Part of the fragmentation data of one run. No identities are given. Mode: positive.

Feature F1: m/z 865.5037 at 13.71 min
BEGIN PEAKS
237.2980   4,
240.0963   5,
270.9852   14,
288.9960   4,
301.2104   6,
327.2267   7,
329.0271   24,
424.7721   5,
478.3528   5,
583.2515   40,
609.2688   26,
725.9581   5,
730.6016   4,
865.5067   100
END PEAKS

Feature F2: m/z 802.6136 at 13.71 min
BEGIN PEAKS
89.8952   4,
113.8805   5,
140.0680   76,
226.9506   8,
377.3058   8,
417.2967   32,
562.8613   4,
681.5408   100,
715.5424   24,
740.6188   9,
802.6148   33
END PEAKS

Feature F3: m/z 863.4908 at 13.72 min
BEGIN PEAKS
109.8682   3,
159.0298   3,
198.9639   6,
251.1754   3,
270.9855   14,
308.8456   3,
329.0264   20,
383.1307   3,
572.2256   4,
583.2537   38,
607.2524   22,
763.0845   4,
863.4907   100
END PEAKS

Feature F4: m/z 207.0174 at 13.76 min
BEGIN PEAKS
84.9457   1,
115.9640   100,
116.9718   6,
133.9745   21,
138.9798   2,
142.9747   1,
148.0867   1,
149.0708   1,
156.9905   5,
165.1134   3,
165.9909   9,
184.0014   11,
190.0973   2,
207.0174   1
END PEAKS

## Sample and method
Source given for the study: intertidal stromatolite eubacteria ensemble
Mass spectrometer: Q Exactive
Preparation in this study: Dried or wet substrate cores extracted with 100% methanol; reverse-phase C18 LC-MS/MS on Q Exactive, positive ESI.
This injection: core depth: bottom; material: stromatolite substrate core; extract: methanol (100%); method: C18 reverse phase, positive ESI, Q Exactive; time: day 2; setting: Inflow of pool
Title: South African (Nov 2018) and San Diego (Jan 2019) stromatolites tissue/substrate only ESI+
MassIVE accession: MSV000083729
